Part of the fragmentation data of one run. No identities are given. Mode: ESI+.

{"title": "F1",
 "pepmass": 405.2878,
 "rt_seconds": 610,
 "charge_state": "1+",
 "ms2": [[74.0970,100],[175.0161,10],[195.8892,7],[205.9110,7],[216.8562,21],[216.8834,27],[303.3272,13],[330.1274,6]]}

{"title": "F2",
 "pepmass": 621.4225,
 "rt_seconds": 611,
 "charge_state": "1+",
 "ms2": [[74.0970,100],[147.1859,7],[183.1623,55],[185.1593,12],[216.7540,17],[303.3246,4]]}

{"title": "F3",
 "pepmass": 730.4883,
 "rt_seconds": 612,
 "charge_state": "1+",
 "ms2": [[74.0970,100],[147.1855,14],[183.1623,99],[185.1593,22],[292.2290,3],[294.2259,3],[295.3580,3],[303.3322,6],[401.2946,3],[630.0735,3]]}

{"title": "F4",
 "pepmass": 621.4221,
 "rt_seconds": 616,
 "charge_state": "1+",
 "ms2": [[74.0970,100],[147.1854,10],[183.1621,62],[185.1591,14],[216.7505,11],[216.7775,6],[303.3124,5]]}

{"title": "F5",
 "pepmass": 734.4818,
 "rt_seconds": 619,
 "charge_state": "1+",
 "ms2": [[52.9825,5],[74.0970,100],[91.1187,5],[145.1010,6],[147.1854,17],[183.1624,51],[185.1590,42],[421.3737,6],[506.8527,6],[714.7476,6]]}

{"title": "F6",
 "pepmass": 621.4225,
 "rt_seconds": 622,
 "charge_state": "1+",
 "ms2": [[74.0970,100],[147.1855,12],[183.1622,53],[185.1590,13]]}

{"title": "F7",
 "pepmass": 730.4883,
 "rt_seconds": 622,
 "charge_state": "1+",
 "ms2": [[74.0970,100],[147.1857,14],[183.1622,88],[185.1592,19],[294.2266,3]]}

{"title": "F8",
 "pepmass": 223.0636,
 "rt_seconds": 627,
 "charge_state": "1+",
 "ms2": [[56.9653,17],[73.0471,7],[81.0703,5],[91.0575,9],[98.9755,6],[100.9911,6],[112.9913,6],[131.0015,39],[146.1292,4],[149.0120,100],[167.0229,26],[172.0279,8],[209.0113,10],[223.0655,9]]}

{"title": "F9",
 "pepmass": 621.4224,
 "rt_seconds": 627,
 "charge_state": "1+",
 "ms2": [[74.0970,100],[147.1858,9],[183.1621,52],[185.1594,15],[223.0820,4]]}

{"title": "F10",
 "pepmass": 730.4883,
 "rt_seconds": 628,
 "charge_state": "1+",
 "ms2": [[74.0970,100],[147.1856,11],[183.1622,74],[185.1593,18],[292.2288,4]]}

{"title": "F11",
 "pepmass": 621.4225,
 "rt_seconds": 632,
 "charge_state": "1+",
 "ms2": [[74.0970,100],[147.1857,10],[183.1622,48],[185.1593,12],[218.1619,9]]}

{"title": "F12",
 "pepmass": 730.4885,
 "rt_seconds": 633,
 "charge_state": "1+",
 "ms2": [[74.0970,100],[147.1860,13],[183.1622,97],[185.1594,15],[292.2278,4],[403.2876,3]]}

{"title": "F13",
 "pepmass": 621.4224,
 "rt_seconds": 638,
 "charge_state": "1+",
 "ms2": [[74.0970,100],[147.1854,10],[183.1622,48],[185.1587,10],[218.1617,11],[303.3185,3]]}

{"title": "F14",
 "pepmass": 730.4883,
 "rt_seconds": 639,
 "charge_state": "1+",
 "ms2": [[74.0970,100],[147.1856,13],[183.1622,88],[185.1593,16],[292.2266,5]]}

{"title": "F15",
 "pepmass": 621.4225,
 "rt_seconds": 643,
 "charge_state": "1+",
 "ms2": [[74.0970,100],[147.1859,11],[183.1623,51],[185.1594,10],[219.9568,6]]}

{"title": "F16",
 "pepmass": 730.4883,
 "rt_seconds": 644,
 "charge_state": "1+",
 "ms2": [[74.0970,100],[147.1858,15],[183.1622,87],[185.1592,15],[216.8591,7],[216.8858,8],[292.2285,5],[303.3367,5]]}

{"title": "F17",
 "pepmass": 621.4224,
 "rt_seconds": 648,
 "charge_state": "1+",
 "ms2": [[74.0970,100],[147.1855,9],[183.1623,55],[185.1590,13]]}

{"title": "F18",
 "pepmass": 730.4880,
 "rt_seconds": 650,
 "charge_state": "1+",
 "ms2": [[74.0970,100],[147.1857,13],[183.1622,80],[185.1592,18],[292.2259,5],[303.3131,4]]}

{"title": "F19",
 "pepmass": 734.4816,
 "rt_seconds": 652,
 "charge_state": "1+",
 "ms2": [[59.0448,5],[74.0969,100],[147.1859,14],[158.9395,5],[183.1623,37],[185.1592,46],[303.3091,6],[303.3422,8]]}

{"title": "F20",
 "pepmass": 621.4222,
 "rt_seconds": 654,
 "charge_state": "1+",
 "ms2": [[74.0970,100],[147.1852,11],[183.1621,54],[185.1589,12],[303.3203,6]]}

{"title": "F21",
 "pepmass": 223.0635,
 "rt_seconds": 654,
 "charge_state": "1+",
 "ms2": [[52.0276,6],[56.9655,18],[73.0475,7],[91.0580,8],[95.0859,8],[100.9917,7],[112.9914,7],[131.0018,47],[135.0816,6],[149.0121,100],[167.0229,23],[172.0283,7],[207.0338,6],[223.0646,10]]}

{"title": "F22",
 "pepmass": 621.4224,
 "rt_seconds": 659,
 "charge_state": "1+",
 "ms2": [[74.0970,100],[147.1855,13],[183.1623,53],[185.1594,11]]}

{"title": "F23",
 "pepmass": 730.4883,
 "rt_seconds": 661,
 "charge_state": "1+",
 "ms2": [[74.0970,100],[147.1854,15],[183.1622,87],[185.1591,21],[292.2279,4],[303.3307,7]]}

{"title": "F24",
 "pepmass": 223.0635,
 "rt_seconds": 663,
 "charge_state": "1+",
 "ms2": [[56.9656,16],[66.9139,5],[73.0475,9],[131.0016,42],[147.1187,5],[149.0122,100],[167.0229,21],[172.0279,8],[219.1390,23],[223.0656,7]]}

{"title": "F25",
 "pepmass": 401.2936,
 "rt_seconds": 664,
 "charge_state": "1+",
 "ms2": [[74.0970,100],[183.1619,10],[291.1642,10],[309.1733,26],[327.1826,10]]}

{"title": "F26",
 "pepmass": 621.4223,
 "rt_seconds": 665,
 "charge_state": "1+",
 "ms2": [[74.0970,100],[147.1854,11],[183.1624,64],[185.1591,14],[285.1876,4],[303.3335,4]]}

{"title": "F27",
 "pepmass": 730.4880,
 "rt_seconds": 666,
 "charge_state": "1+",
 "ms2": [[74.0970,100],[147.1851,13],[159.1869,4],[183.1624,74],[185.1589,16],[216.9403,28],[292.2300,4],[303.3209,8],[347.8837,4]]}

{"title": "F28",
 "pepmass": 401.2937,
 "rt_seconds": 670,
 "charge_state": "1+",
 "ms2": [[74.0970,100],[183.1616,12],[291.1629,8],[309.1734,24],[327.1840,11]]}

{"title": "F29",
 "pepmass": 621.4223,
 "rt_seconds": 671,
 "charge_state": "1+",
 "ms2": [[74.0970,100],[147.1856,9],[183.1622,53],[185.1593,12],[216.9650,14]]}

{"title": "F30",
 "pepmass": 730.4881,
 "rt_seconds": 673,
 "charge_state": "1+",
 "ms2": [[74.0970,98],[147.1859,15],[183.1623,100],[185.1591,17],[292.2283,6],[303.3336,7],[403.2921,3]]}

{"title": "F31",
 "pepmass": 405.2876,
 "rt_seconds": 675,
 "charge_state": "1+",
 "ms2": [[72.9955,5],[74.0970,100],[185.1595,12],[191.1538,5],[209.8106,5],[303.3385,6],[390.7628,6]]}

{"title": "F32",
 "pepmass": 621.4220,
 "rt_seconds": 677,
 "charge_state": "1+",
 "ms2": [[74.0970,100],[147.1858,9],[183.1622,45],[185.1592,11],[221.7856,4]]}

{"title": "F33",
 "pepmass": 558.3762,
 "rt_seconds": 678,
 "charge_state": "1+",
 "ms2": [[57.0705,13],[57.0772,5],[74.0969,100],[122.0523,7],[214.9911,5],[216.9660,21],[216.9926,17],[223.0157,5],[295.3434,5],[303.3393,7],[313.2729,16],[404.0199,6],[462.9460,6]]}

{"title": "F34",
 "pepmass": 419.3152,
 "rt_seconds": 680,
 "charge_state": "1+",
 "ms2": [[57.0705,41],[71.0861,96],[74.0971,6],[85.1015,55],[138.9677,7],[149.0232,100],[178.0365,6],[410.9754,6]]}

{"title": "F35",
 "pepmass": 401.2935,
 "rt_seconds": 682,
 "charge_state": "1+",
 "ms2": [[74.0970,100],[147.1856,4],[183.1622,15]]}

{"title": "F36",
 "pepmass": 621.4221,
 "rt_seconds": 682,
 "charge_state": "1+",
 "ms2": [[74.0970,100],[147.1857,10],[183.1624,54],[185.1586,12],[221.7789,4],[303.3187,3]]}

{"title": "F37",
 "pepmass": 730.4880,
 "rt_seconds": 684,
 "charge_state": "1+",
 "ms2": [[74.0970,100],[147.1854,15],[183.1622,90],[185.1590,16],[292.2278,3],[294.2256,3],[303.3371,6],[663.8547,3]]}

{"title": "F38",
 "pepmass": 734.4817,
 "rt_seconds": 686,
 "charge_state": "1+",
 "ms2": [[68.0088,6],[74.0970,100],[183.1625,56],[185.1587,57],[224.2558,9],[324.0275,6],[533.7129,6],[552.9935,6],[695.0828,6]]}

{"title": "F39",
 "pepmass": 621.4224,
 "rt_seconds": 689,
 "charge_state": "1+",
 "ms2": [[74.0970,100],[147.1862,11],[183.1622,58],[185.1590,10],[224.2783,4]]}

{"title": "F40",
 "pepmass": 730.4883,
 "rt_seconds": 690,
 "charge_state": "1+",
 "ms2": [[74.0970,100],[147.1855,13],[183.1621,83],[185.1593,17],[292.2271,4],[303.3161,5],[401.2917,3]]}

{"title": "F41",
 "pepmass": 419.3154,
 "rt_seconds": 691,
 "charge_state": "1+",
 "ms2": [[57.0706,44],[71.0861,95],[74.0973,7],[85.1016,41],[102.0705,5],[149.0234,100],[217.0213,11],[217.0465,29],[303.3354,12]]}

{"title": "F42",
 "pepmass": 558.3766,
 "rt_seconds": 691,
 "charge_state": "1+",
 "ms2": [[57.0705,8],[74.0970,100],[220.7483,12],[303.3155,6],[313.2744,11],[538.3537,7]]}

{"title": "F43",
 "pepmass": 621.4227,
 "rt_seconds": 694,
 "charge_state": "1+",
 "ms2": [[74.0970,100],[147.1856,10],[183.1623,60],[185.1594,15]]}

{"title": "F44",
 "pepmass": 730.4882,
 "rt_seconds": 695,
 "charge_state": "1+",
 "ms2": [[74.0970,100],[147.1862,12],[183.1623,84],[185.1593,18],[292.2287,4],[303.3258,8]]}

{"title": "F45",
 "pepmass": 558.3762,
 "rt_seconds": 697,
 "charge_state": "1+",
 "ms2": [[53.9802,5],[57.0707,13],[74.0970,100],[98.0880,6],[141.0957,7],[220.8502,10],[220.8716,14],[239.8323,6],[313.2744,12]]}

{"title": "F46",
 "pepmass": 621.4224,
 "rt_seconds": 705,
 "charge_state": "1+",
 "ms2": [[74.0970,100],[147.1854,10],[183.1622,53],[185.1586,15],[216.9978,14],[303.3286,4]]}

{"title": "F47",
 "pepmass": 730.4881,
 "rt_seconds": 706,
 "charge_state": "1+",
 "ms2": [[74.0969,100],[147.1856,15],[183.1622,99],[185.1594,19],[223.1052,3],[292.2279,4],[294.2263,3]]}

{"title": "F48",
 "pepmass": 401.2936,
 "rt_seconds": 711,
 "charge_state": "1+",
 "ms2": [[57.0705,3],[74.0970,100],[183.1630,10],[216.7710,13],[303.3171,5]]}

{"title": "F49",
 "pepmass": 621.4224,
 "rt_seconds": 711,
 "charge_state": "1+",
 "ms2": [[74.0970,100],[147.1853,9],[183.1622,57],[185.1591,14],[303.3153,4]]}

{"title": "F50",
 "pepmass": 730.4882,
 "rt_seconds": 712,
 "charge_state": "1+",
 "ms2": [[74.0970,100],[147.1854,12],[183.1621,88],[185.1595,17],[223.0872,4],[292.2294,4]]}

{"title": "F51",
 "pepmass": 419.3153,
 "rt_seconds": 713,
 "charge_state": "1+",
 "ms2": [[52.9491,5],[57.0705,55],[71.0861,100],[85.1017,46],[149.0235,94],[219.9649,15]]}

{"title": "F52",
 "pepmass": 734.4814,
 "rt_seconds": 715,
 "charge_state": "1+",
 "ms2": [[56.0140,5],[74.0970,100],[135.1619,6],[147.1855,8],[171.8669,6],[183.1624,55],[185.1587,48],[417.6660,6],[602.3088,6]]}

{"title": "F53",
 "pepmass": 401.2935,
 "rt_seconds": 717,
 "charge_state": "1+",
 "ms2": [[74.0970,100],[183.1619,11],[217.1317,11],[303.3201,3]]}

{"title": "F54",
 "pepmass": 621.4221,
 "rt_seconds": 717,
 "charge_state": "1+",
 "ms2": [[74.0970,100],[147.1856,11],[183.1621,50],[185.1594,13],[303.3365,4]]}

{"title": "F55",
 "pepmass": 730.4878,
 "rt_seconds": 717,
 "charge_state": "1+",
 "ms2": [[74.0970,100],[147.1852,16],[183.1622,96],[185.1593,19],[292.2272,5],[294.2229,3],[303.3318,4],[401.2943,3]]}

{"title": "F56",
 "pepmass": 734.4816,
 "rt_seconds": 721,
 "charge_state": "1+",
 "ms2": [[74.0970,100],[79.9406,6],[147.1856,13],[148.1413,6],[183.1622,41],[185.1593,42],[236.2660,7],[238.1863,5],[712.9893,6]]}

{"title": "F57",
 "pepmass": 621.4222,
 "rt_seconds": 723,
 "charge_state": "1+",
 "ms2": [[74.0970,100],[147.1855,10],[183.1623,50],[185.1592,13],[303.3133,6],[303.3481,5],[343.0574,3]]}

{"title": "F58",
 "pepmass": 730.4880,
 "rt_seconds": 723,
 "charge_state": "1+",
 "ms2": [[74.0970,100],[77.0109,3],[130.9530,4],[147.1852,15],[183.1622,74],[185.0007,4],[185.1590,13],[235.1447,4],[292.2287,4],[665.7592,4]]}

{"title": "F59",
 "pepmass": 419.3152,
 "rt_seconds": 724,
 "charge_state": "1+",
 "ms2": [[50.9178,5],[52.9850,6],[57.0705,54],[71.0861,92],[85.1015,48],[143.8117,5],[149.0234,100]]}

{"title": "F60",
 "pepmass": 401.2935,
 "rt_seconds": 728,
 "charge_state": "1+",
 "ms2": [[74.0970,100],[147.1859,3],[183.1622,13],[216.7847,12],[303.3209,3]]}

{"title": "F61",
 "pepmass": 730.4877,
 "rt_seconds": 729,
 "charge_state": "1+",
 "ms2": [[74.0970,100],[147.1858,12],[183.1622,87],[185.1591,15],[218.0340,8],[292.2281,4]]}

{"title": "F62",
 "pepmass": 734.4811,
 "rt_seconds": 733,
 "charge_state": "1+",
 "ms2": [[57.0708,5],[74.0970,100],[135.9248,5],[142.8223,5],[147.1859,9],[183.1624,46],[184.1658,7],[185.1588,51],[218.7731,19],[290.3238,5],[311.1913,7],[313.2729,6],[383.8749,6],[496.4579,5]]}

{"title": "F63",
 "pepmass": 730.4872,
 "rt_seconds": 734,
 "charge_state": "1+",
 "ms2": [[74.0970,100],[147.1854,16],[183.1622,97],[185.1594,19],[216.7655,4],[216.7912,11],[292.2269,5]]}

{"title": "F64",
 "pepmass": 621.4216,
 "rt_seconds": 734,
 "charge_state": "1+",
 "ms2": [[74.0969,100],[147.1855,8],[183.1621,52],[185.1591,16]]}

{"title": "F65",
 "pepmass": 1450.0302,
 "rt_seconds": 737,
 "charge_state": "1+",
 "ms2": [[243.0826,5],[313.2723,4],[467.2606,15],[468.2632,7],[495.2921,43],[496.2968,22],[497.3073,28],[498.3080,14],[723.5009,94],[724.5044,89],[749.5174,94],[750.3704,6],[750.5199,100],[1065.3831,4]]}

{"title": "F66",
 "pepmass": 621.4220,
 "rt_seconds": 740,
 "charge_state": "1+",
 "ms2": [[74.0970,100],[147.1856,10],[183.1622,59],[185.1590,15],[303.3356,3]]}

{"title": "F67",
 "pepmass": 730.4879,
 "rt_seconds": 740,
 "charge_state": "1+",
 "ms2": [[74.0970,100],[147.1858,13],[183.1622,77],[185.1592,16],[292.2280,4],[303.3175,4]]}

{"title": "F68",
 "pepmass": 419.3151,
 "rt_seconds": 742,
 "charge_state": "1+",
 "ms2": [[57.0706,43],[71.0861,87],[85.1017,47],[149.0233,100]]}

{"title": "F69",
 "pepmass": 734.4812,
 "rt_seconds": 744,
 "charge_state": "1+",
 "ms2": [[57.0705,5],[74.0970,100],[88.1014,4],[147.1854,16],[183.1620,61],[185.1588,48],[186.8362,5],[224.1639,4],[224.2852,7],[358.7845,4],[409.2948,5],[409.4778,4]]}

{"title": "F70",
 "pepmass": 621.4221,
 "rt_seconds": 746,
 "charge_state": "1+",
 "ms2": [[54.0338,4],[74.0970,100],[147.1856,7],[183.1624,66],[185.1587,11],[303.3317,10]]}

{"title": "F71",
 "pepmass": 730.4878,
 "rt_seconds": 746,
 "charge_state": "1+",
 "ms2": [[74.0970,100],[147.1849,11],[149.9163,4],[183.1620,77],[185.1593,18],[204.0780,4],[240.1835,4],[276.0702,5],[292.2298,4],[336.8098,5],[415.9111,5],[434.3006,5],[530.4140,5]]}

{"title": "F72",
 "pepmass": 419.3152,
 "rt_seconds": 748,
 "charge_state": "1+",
 "ms2": [[57.0705,42],[71.0861,99],[85.1017,45],[149.0233,100],[303.3310,10],[325.8746,4]]}

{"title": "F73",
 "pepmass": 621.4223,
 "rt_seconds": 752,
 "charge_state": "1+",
 "ms2": [[74.0970,100],[147.1855,11],[183.1622,55],[185.1592,13],[303.3220,5]]}

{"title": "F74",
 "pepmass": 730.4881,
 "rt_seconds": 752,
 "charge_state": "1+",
 "ms2": [[74.0970,100],[147.1855,15],[183.1622,86],[185.1588,17],[303.3284,6]]}

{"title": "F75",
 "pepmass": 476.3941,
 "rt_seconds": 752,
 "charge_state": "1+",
 "ms2": [[57.0705,12],[74.0970,100],[216.8862,23],[303.3325,6],[419.1508,3]]}

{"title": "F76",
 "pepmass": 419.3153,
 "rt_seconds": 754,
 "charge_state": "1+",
 "ms2": [[57.0705,48],[71.0861,84],[85.1016,43],[149.0233,100],[176.0911,4],[383.9300,4]]}

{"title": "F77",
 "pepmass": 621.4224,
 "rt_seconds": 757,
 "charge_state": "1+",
 "ms2": [[74.0970,100],[147.1856,9],[183.1622,54],[185.1593,12],[303.3223,4]]}

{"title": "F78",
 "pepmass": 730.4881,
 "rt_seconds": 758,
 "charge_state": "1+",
 "ms2": [[74.0970,100],[147.1854,13],[183.1622,95],[185.1595,21],[292.2266,5],[303.3399,5]]}

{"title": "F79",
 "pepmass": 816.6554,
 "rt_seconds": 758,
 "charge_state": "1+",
 "ms2": [[57.0705,11],[74.0970,100],[216.8339,12],[303.3240,4]]}

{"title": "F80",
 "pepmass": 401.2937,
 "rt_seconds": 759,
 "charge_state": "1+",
 "ms2": [[74.0970,100],[183.1623,11],[216.9990,11],[303.3217,3]]}

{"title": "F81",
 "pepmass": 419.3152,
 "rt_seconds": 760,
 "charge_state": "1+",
 "ms2": [[52.9690,4],[57.0706,50],[71.0861,86],[85.1016,48],[149.0233,100],[202.8122,4],[214.9168,4],[223.0919,7]]}

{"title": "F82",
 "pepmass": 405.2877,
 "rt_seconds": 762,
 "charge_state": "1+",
 "ms2": [[53.0086,4],[74.0970,100],[79.9689,4],[123.0542,5],[183.1630,6],[185.1595,10],[217.0231,34],[303.3245,10]]}

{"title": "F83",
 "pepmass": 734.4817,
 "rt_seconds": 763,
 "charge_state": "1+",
 "ms2": [[74.0970,100],[80.0180,5],[147.1857,14],[183.1624,65],[185.1593,49],[222.8685,9],[698.6800,6]]}

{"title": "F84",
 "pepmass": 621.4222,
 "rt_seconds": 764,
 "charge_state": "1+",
 "ms2": [[74.0970,100],[147.1852,10],[183.1623,53],[185.1591,13],[303.3335,4]]}

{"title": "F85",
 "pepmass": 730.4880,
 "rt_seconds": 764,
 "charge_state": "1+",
 "ms2": [[74.0970,100],[147.1858,12],[183.1622,86],[185.1592,18],[292.2277,5],[303.3318,5]]}

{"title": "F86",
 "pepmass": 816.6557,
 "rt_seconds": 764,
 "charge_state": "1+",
 "ms2": [[57.0705,10],[74.0970,100],[216.8746,10],[216.9013,5],[303.3277,4]]}

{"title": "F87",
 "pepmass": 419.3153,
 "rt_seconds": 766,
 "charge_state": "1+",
 "ms2": [[57.0705,40],[71.0861,87],[85.1016,41],[127.1485,4],[149.0233,100],[158.9508,3],[223.0950,3]]}

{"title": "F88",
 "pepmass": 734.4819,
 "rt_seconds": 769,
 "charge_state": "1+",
 "ms2": [[74.0969,100],[111.9237,4],[142.0586,5],[147.1856,9],[183.1620,52],[185.1592,43],[453.4866,6],[600.2202,6]]}

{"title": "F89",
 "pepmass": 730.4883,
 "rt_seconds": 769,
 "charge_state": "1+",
 "ms2": [[74.0970,100],[147.1859,12],[183.1624,84],[185.1588,15],[216.7619,4],[216.7873,13],[292.2283,4],[294.2255,3],[303.3421,3],[401.2934,3]]}

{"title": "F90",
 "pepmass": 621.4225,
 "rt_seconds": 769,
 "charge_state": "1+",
 "ms2": [[74.0970,100],[147.1854,11],[183.1621,44],[185.1590,12],[303.3253,6]]}

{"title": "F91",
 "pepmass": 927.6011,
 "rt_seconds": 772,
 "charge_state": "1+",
 "ms2": [[91.8589,6],[97.0285,9],[194.2311,6],[205.0756,6],[224.2695,10],[242.8440,5],[248.0564,7],[312.7784,6],[390.3600,6],[405.1383,7],[659.3586,19],[671.3644,12],[804.4274,6],[927.6027,100]]}

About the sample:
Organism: Synechococcus elongatus
Acquired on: Q Exactive HF
Preparation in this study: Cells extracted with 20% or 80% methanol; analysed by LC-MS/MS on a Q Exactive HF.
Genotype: wild type
Strain: PCC 7942
Extract: 20% methanol
Study: Non-targeted metabolomics of Escherichia coli and Synechococcus elongatus cell extract WT and deltacutA mutant
Tags: CutA, PII-like
